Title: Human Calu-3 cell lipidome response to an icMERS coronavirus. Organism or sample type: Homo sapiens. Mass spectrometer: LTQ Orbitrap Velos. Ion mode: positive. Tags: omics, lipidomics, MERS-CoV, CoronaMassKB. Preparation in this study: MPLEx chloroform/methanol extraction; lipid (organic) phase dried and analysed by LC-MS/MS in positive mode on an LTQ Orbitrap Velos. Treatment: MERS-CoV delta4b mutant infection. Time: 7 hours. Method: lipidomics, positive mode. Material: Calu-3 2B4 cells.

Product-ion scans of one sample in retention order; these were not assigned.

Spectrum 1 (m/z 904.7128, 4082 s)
{"ms2": [[184.0423, 83], [369.2895, 4], [537.5748, 3], [542.0045, 3], [577.7043, 4], [581.6051, 8], [583.4695, 3], [594.6526, 3], [603.5692, 17], [605.6577, 10], [622.4175, 3], [629.6423, 13], [631.7450, 7], [632.7871, 5], [633.4914, 3], [647.5561, 5], [648.5974, 5], [649.6596, 14], [719.8243, 3], [721.7843, 4], [820.8337, 3], [822.9246, 3], [830.2536, 3], [844.6604, 61], [845.8079, 100], [846.8426, 3], [860.9421, 3], [861.7014, 6], [866.7524, 4], [869.2136, 6], [870.0154, 4], [886.0837, 14], [886.9067, 24], [887.9171, 22], [895.1064, 4], [896.0436, 5]]}

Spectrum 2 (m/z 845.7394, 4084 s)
{"ms2": [[183.9931, 100], [185.0593, 9], [186.0527, 2], [593.3570, 2], [660.6935, 8], [703.8412, 3], [704.7551, 17], [721.7646, 2], [785.9146, 7], [786.7812, 7], [827.7785, 22], [828.7506, 2]]}

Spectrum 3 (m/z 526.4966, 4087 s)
{"ms2": [[268.2998, 1], [269.3026, 1], [296.3308, 1], [297.3347, 1], [507.5697, 1], [526.4977, 100]]}

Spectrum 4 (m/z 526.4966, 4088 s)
{"ms2": [[508.5862, 100], [509.5455, 84]]}

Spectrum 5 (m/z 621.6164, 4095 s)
{"ms2": [[113.0375, 8], [127.0012, 17], [140.9969, 26], [155.0952, 31], [169.0804, 32], [183.0302, 26], [197.1085, 32], [211.1400, 41], [221.2096, 7], [225.1402, 45], [239.1772, 43], [253.1856, 26], [257.2993, 9], [267.3148, 11], [281.3121, 14], [291.2758, 10], [297.2390, 47], [309.2480, 58], [323.3647, 8], [347.3636, 61], [351.3801, 29], [365.3366, 100], [379.3825, 53], [397.4294, 9], [407.4577, 53], [421.5157, 8], [425.4728, 17], [453.4829, 19], [481.5195, 11], [565.3275, 12], [585.6661, 9], [592.7097, 11], [593.6951, 11], [602.7297, 16], [603.6135, 51], [604.7252, 12]]}

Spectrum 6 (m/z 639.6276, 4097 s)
{"ms2": [[157.9160, 11], [173.0589, 17], [201.1082, 38], [201.9290, 12], [283.2357, 13], [352.3654, 5], [369.7804, 7], [383.2840, 7], [427.6749, 6], [443.6627, 5], [502.8084, 5], [543.7194, 6], [563.4602, 9], [567.6236, 8], [577.2191, 5], [579.2402, 17], [580.3887, 8], [581.7449, 13], [583.4287, 17], [584.4064, 8], [593.6762, 7], [603.5751, 14], [604.6588, 17], [609.9726, 8], [612.7627, 7], [621.5998, 100], [622.5884, 41], [630.3163, 6], [631.4608, 9]]}

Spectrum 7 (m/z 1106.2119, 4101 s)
{"ms2": [[296.3314, 6], [297.3348, 4], [535.6008, 2], [552.6087, 59], [553.6115, 100], [554.6144, 44], [555.6157, 4]]}

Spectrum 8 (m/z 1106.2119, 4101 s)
{"ms2": [[552.9547, 88], [553.6533, 100], [554.4799, 32]]}

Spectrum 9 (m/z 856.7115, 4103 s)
{"ms2": [[183.9820, 100], [184.9658, 3], [592.5375, 3], [715.8483, 5], [797.7728, 2], [838.0029, 3], [838.9825, 4], [839.8522, 3]]}

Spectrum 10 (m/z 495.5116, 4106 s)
{"ms2": [[139.0847, 3], [163.0776, 4], [167.1304, 4], [183.2005, 4], [191.0451, 3], [195.2008, 3], [205.1769, 3], [211.1667, 5], [240.7803, 4], [243.2791, 5], [257.2266, 6], [271.2915, 3], [293.2756, 3], [299.2718, 5], [313.3377, 5], [319.3535, 3], [327.2849, 5], [341.3889, 4], [349.3184, 3], [369.4014, 5], [383.2378, 8], [397.4306, 5], [407.2568, 3], [411.4171, 4], [421.6512, 4], [423.3953, 4], [425.4929, 4], [435.4265, 8], [437.3080, 11], [439.2040, 100], [440.2869, 35], [454.1322, 4], [475.5112, 3], [477.4611, 38], [478.6763, 15], [487.2797, 6]]}

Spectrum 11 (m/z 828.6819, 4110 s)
{"ms2": [[184.0246, 100], [392.3274, 4], [476.5104, 2], [490.5078, 2], [629.7321, 3], [687.6900, 5], [768.6124, 3], [769.7038, 4], [810.9579, 6], [811.8170, 3]]}

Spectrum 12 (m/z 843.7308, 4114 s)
{"ms2": [[183.9695, 100], [184.9079, 6], [281.1127, 5], [313.1915, 3], [314.3188, 2], [392.3005, 3], [495.5735, 12], [496.5988, 20], [521.4642, 9], [522.5148, 12], [524.5645, 2], [569.5177, 5], [570.5312, 6], [572.4777, 2], [585.5612, 2], [587.6146, 3], [597.6223, 6], [598.5671, 18], [625.6058, 3], [626.6159, 12], [658.7444, 2], [697.8254, 2], [702.8304, 3], [719.7511, 11], [783.7750, 3], [784.6486, 3], [785.7554, 3], [808.7841, 3], [825.7927, 37], [826.7599, 63]]}

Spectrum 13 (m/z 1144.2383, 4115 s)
{"ms2": [[388.0565, 8], [461.8624, 6], [518.0012, 12], [532.3652, 15], [541.5695, 7], [552.8030, 60], [553.6683, 14], [556.6335, 9], [557.6801, 9], [574.7398, 8], [585.8232, 6], [592.7545, 100], [619.8378, 6], [740.9474, 7], [810.7722, 9], [854.6144, 9], [886.8224, 6], [889.8924, 7], [891.7125, 16], [892.9470, 7], [910.0340, 7], [958.8835, 10], [989.2048, 7], [1007.6520, 6], [1026.3599, 15], [1059.7869, 7], [1070.1006, 12], [1072.1234, 7], [1080.3451, 9], [1081.1407, 15], [1084.1775, 15], [1085.3333, 10], [1096.1714, 11], [1107.9667, 14], [1126.1248, 46], [1126.9203, 11]]}

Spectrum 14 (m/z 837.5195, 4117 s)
{"ms2": [[340.0234, 15], [445.4932, 58], [462.9131, 10], [463.5458, 100], [777.7013, 4], [778.7253, 21], [820.4170, 21]]}

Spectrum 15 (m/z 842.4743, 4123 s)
{"ms2": [[183.9999, 18], [269.2507, 3], [285.3015, 2], [287.2874, 10], [295.2524, 2], [313.2900, 6], [392.3439, 7], [420.3548, 4], [451.4929, 3], [495.5133, 32], [521.5243, 83], [523.5583, 2], [543.4951, 7], [549.5764, 2], [569.5429, 17], [571.5372, 8], [575.5724, 6], [597.5834, 25], [625.5969, 27], [782.7488, 4], [807.7861, 5], [823.8441, 3], [825.7432, 100]]}

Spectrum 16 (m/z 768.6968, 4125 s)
{"ms2": [[184.0670, 13], [299.2053, 3], [467.5720, 14], [468.4588, 41], [469.4276, 32], [481.5818, 2], [493.4528, 22], [494.4845, 57], [495.4761, 83], [496.4916, 73], [497.4909, 79], [507.6865, 4], [509.5833, 3], [521.4863, 16], [522.5334, 79], [523.5325, 100], [524.5897, 20], [525.5108, 21], [549.5235, 14], [550.5433, 48], [551.5496, 63], [552.6303, 2], [553.5889, 3], [574.6435, 7], [577.5207, 4], [578.5729, 20], [579.5882, 34], [585.6700, 2], [607.6788, 2], [627.5704, 67], [635.6597, 2], [709.5284, 58], [710.6736, 8], [750.2303, 3], [750.9769, 17], [751.7536, 44]]}

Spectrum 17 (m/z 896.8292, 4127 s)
{"ms2": [[184.0522, 24], [441.3458, 10], [451.5406, 12], [455.3807, 40], [475.3636, 6], [507.4653, 9], [547.4838, 8], [548.5265, 17], [549.6186, 19], [569.5565, 6], [577.6336, 10], [595.5631, 6], [596.6996, 8], [599.6317, 12], [621.6183, 15], [623.5774, 14], [624.5992, 16], [625.5800, 20], [641.5896, 9], [689.8403, 9], [693.6857, 12], [711.6818, 10], [735.6892, 10], [749.8165, 9], [791.9393, 7], [798.8348, 6], [809.7528, 6], [811.8464, 16], [819.7610, 7], [836.6880, 11], [837.8027, 27], [838.8668, 15], [861.9174, 16], [878.2115, 10], [879.1805, 52], [879.8477, 100]]}

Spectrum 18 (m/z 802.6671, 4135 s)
{"ms2": [[183.9659, 100], [574.5829, 3], [661.6785, 11], [759.6948, 2], [783.8733, 5], [784.8207, 8]]}

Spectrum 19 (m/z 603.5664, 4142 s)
{"ms2": [[135.0969, 13], [149.1438, 9], [151.0552, 9], [163.0834, 7], [165.1186, 13], [179.1780, 5], [225.2852, 4], [247.2837, 15], [265.3130, 82], [266.3324, 10], [295.3197, 6], [321.2584, 40], [323.3704, 8], [329.2017, 4], [337.3373, 6], [351.2891, 4], [407.4071, 8], [435.4641, 7], [463.5350, 6], [473.2854, 4], [477.5561, 9], [491.5898, 8], [511.6229, 4], [519.6241, 4], [529.5502, 28], [530.6794, 6], [533.6487, 4], [543.6953, 9], [545.4266, 12], [547.6920, 6], [558.1211, 5], [561.7560, 4], [567.6366, 4], [585.6447, 100], [586.5878, 17], [587.5276, 5]]}

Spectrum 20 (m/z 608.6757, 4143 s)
{"ms2": [[139.0668, 3], [153.0440, 3], [300.3096, 4], [356.4372, 3], [370.4554, 4], [552.3703, 9], [590.7736, 23], [591.6786, 100]]}

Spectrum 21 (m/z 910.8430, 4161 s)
{"ms2": [[269.2830, 6], [441.4080, 19], [451.4971, 7], [469.4273, 15], [493.5708, 7], [497.4681, 8], [535.6553, 8], [536.8932, 6], [561.4509, 6], [563.5452, 10], [580.5705, 9], [581.4571, 10], [610.7034, 8], [611.5056, 7], [624.7982, 7], [634.7497, 18], [635.7382, 21], [638.6769, 6], [639.5947, 6], [651.6416, 7], [721.7474, 14], [763.7664, 11], [777.8998, 10], [805.9169, 7], [825.7585, 10], [847.6495, 10], [850.7486, 11], [851.7607, 9], [852.7712, 22], [853.7578, 7], [863.6901, 22], [865.8484, 9], [875.8105, 12], [891.7905, 6], [893.0255, 58], [893.7920, 100]]}

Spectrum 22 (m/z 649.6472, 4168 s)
{"ms2": [[127.0220, 12], [141.0662, 20], [155.1020, 29], [169.0865, 34], [183.0264, 36], [197.0961, 29], [211.0648, 42], [221.1365, 11], [225.1581, 33], [239.1564, 60], [253.1708, 42], [257.2806, 9], [267.2644, 39], [277.3154, 7], [281.2875, 16], [295.3406, 8], [297.3004, 47], [333.3563, 6], [339.3134, 10], [351.3380, 28], [365.4479, 6], [369.3716, 13], [375.3820, 90], [379.3683, 26], [389.4660, 10], [393.4111, 100], [407.4185, 48], [435.4326, 43], [453.5424, 9], [491.5889, 12], [589.6652, 12], [593.3580, 13], [607.6121, 25], [614.7394, 6], [631.5894, 45], [632.6454, 20]]}

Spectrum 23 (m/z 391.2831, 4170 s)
{"ms2": [[71.0814, 12], [113.0536, 38], [148.9388, 96], [166.9381, 22], [261.1787, 17], [279.1350, 100], [294.3644, 2], [373.3653, 15], [374.3286, 3]]}

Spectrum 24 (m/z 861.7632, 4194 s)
{"ms2": [[105.0077, 5], [176.8207, 6], [184.0732, 100], [185.0761, 17], [186.0768, 10], [194.9803, 5], [312.3496, 5], [450.9502, 5], [470.0488, 6], [475.2473, 6], [615.5869, 5], [634.0583, 6], [645.1830, 6], [647.3506, 7], [673.5861, 5]]}

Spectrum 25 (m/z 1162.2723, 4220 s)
{"ms2": [[580.7854, 52], [581.7512, 100], [582.7071, 47]]}

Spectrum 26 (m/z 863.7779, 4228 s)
{"ms2": [[287.2514, 13], [313.2375, 62], [369.3412, 13], [453.3868, 13], [515.5526, 22], [525.5698, 18], [533.5497, 55], [549.5123, 20], [551.5507, 81], [552.6176, 15], [553.6243, 24], [554.6227, 17], [562.7308, 12], [564.6114, 34], [566.7634, 12], [569.5513, 30], [575.5974, 15], [576.8742, 24], [577.5954, 32], [578.4845, 15], [581.7216, 22], [589.6866, 25], [590.6571, 32], [592.6767, 16], [603.6685, 28], [604.6464, 12], [606.6729, 16], [607.6450, 16], [632.4388, 13], [787.8516, 14], [803.8206, 21], [804.7179, 21], [828.7377, 13], [831.6444, 15], [845.9108, 90], [846.8318, 100]]}

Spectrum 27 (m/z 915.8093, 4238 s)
{"ms2": [[91.0544, 47], [95.0850, 75], [109.1009, 71], [123.1161, 54], [184.0737, 100], [185.1478, 55], [256.1246, 45], [277.9385, 42], [332.6817, 41], [560.1540, 42], [565.5179, 95], [566.5017, 57], [591.7867, 52], [630.5613, 49], [645.4769, 83], [669.8797, 49], [731.2271, 45], [799.6100, 36], [847.7160, 50]]}

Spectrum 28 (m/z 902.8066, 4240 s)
{"ms2": [[576.6693, 3], [577.6534, 7], [578.6497, 11], [579.6856, 7], [601.6555, 34], [602.6783, 100], [603.6520, 100], [604.6415, 39], [605.6363, 32], [628.6882, 4], [629.6586, 5], [630.6818, 3], [631.6791, 3], [843.7344, 3], [866.8319, 2], [867.8787, 12], [884.9268, 20], [885.9028, 92]]}

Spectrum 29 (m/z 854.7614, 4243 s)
{"ms2": [[123.1424, 3], [158.0201, 2], [184.0730, 100], [185.0766, 12], [211.0217, 2], [226.9188, 2], [377.6756, 3], [415.9680, 2], [501.0222, 2], [528.6967, 3], [550.4852, 6], [551.4937, 3], [552.5056, 4], [572.4698, 7], [573.4741, 6], [575.4958, 3], [576.5046, 10], [577.5118, 12], [578.5136, 3], [597.4899, 4], [598.4894, 12], [599.4911, 14], [601.5002, 5], [786.0762, 3]]}

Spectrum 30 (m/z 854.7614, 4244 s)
{"ms2": [[184.0452, 9], [240.1586, 8], [241.2378, 3], [266.2647, 3], [311.3694, 8], [312.2382, 4], [509.5211, 72], [510.5587, 95], [550.6190, 2], [570.5405, 5], [571.5023, 14], [572.6052, 23], [573.5125, 17], [574.6606, 8], [575.5935, 7], [576.6451, 2], [577.6218, 2], [578.6650, 2], [582.5176, 2], [596.5975, 4], [597.5438, 39], [598.5640, 100], [599.5601, 27], [600.6487, 15], [601.6012, 12], [609.7463, 5], [610.5754, 15], [625.7592, 3], [626.6455, 4], [627.6043, 4], [795.7769, 3], [796.7423, 4], [837.9298, 11], [838.7628, 73], [839.4716, 2]]}

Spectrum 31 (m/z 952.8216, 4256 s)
{"ms2": [[293.1811, 3], [311.2263, 5], [312.2180, 4], [603.6215, 11], [604.7557, 4], [605.6848, 51], [606.6223, 100], [607.5895, 29], [624.5329, 3], [649.6693, 5], [650.5908, 11], [651.5831, 8], [652.6050, 11], [653.6006, 18], [678.5908, 2], [917.8472, 2], [934.8372, 31], [935.8247, 40]]}

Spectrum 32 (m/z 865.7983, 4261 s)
{"ms2": [[313.2328, 18], [369.3516, 4], [535.5294, 100], [550.5655, 7], [551.5515, 9], [552.5469, 8], [553.5438, 6], [563.6068, 20], [564.5711, 49], [565.5594, 82], [566.5464, 67], [567.6127, 8], [576.5806, 8], [577.5673, 18], [578.5790, 41], [579.5732, 63], [580.5703, 50], [583.5837, 5], [589.5369, 6], [590.5971, 28], [591.5642, 54], [592.5673, 55], [593.5882, 18], [594.5681, 15], [604.5963, 5], [605.6039, 13], [606.5944, 12], [609.5786, 5], [611.5558, 49], [620.7456, 4], [623.5266, 22], [625.5284, 16], [637.6198, 6], [806.6746, 4], [847.8090, 16], [848.8115, 48]]}

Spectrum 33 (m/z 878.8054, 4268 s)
{"ms2": [[550.6805, 3], [551.6843, 2], [577.7017, 33], [578.6829, 100], [579.6363, 92], [580.3354, 3], [603.6757, 11], [604.6929, 40], [605.6520, 42], [607.6785, 2], [860.9504, 4], [861.9216, 28]]}

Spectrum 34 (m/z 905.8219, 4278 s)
{"ms2": [[577.5978, 2], [578.6602, 3], [603.6812, 13], [604.6680, 61], [605.6432, 100], [606.6373, 81], [621.6706, 3], [632.6521, 3], [649.6075, 3], [888.1265, 5], [888.9302, 32]]}

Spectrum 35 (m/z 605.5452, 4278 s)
{"ms2": [[135.0067, 10], [137.0399, 5], [149.0592, 8], [151.0588, 6], [163.1465, 5], [165.1041, 6], [247.2163, 22], [248.1884, 14], [265.2402, 100], [266.2281, 71], [267.2373, 20], [293.3551, 7], [321.2761, 27], [322.2919, 25], [323.2622, 5], [339.3124, 11], [340.3386, 14], [341.3082, 7], [530.5601, 21], [531.5643, 12], [548.6045, 8]]}

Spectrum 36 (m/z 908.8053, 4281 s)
{"ms2": [[311.2066, 3], [563.6129, 67], [597.6486, 1], [603.5979, 3], [604.6038, 2], [609.6006, 8], [623.5901, 3], [624.6796, 1], [625.6296, 48], [626.5959, 26], [627.6146, 3], [635.6285, 3], [649.6247, 3], [651.6025, 11], [891.8149, 33], [908.8145, 100]]}

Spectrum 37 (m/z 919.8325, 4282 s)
{"ms2": [[312.2980, 2], [552.6270, 3], [575.5902, 4], [577.5674, 30], [579.7169, 5], [588.5690, 3], [589.6429, 7], [590.6363, 12], [591.6105, 10], [593.7055, 2], [603.6226, 15], [605.8049, 3], [607.7144, 2], [613.6263, 3], [615.5782, 2], [617.0344, 2], [619.6210, 2], [620.6371, 4], [634.6523, 3], [635.5954, 5], [636.5522, 7], [637.6334, 9], [639.5286, 3], [649.4309, 4], [650.6739, 4], [651.6451, 3], [677.6449, 2], [807.8147, 4], [809.9253, 2], [859.8328, 18], [861.8326, 2], [863.8270, 20], [901.0714, 6], [901.8608, 13], [902.9464, 6], [919.8414, 100]]}

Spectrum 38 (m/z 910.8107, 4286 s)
{"ms2": [[94.9535, 27], [118.0865, 35], [123.9872, 32], [139.8312, 34], [173.7932, 31], [184.0743, 95], [186.8828, 36], [249.7820, 38], [325.6583, 33], [360.9384, 32], [363.3953, 33], [402.0359, 31], [416.2849, 31], [462.8927, 41], [491.9512, 32], [538.4907, 34], [604.5374, 41], [605.5410, 87], [626.5172, 79], [627.5261, 100], [628.5164, 56], [682.9894, 38], [778.5782, 37], [856.7050, 36]]}

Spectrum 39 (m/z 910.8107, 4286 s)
{"ms2": [[293.2735, 2], [311.3436, 4], [312.3165, 5], [313.3304, 2], [563.6313, 37], [564.6335, 100], [565.6192, 91], [609.5630, 3], [610.6201, 11], [611.7070, 13], [625.6152, 10], [626.6024, 13], [627.6342, 14], [628.6455, 4], [636.7471, 2], [650.6461, 4], [651.6255, 9], [652.6239, 21], [653.6155, 26], [875.8593, 2], [893.8118, 99], [894.5855, 2]]}

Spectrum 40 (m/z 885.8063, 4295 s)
{"ms2": [[289.2058, 2], [536.5875, 2], [537.6402, 24], [538.6182, 39], [564.6763, 3], [579.6325, 5], [601.6099, 14], [603.6427, 5], [611.6327, 9], [612.6342, 21], [625.6126, 3], [626.6108, 7], [627.6068, 2], [628.6444, 4], [629.7222, 8], [868.0307, 18], [868.8859, 100], [869.4995, 2]]}
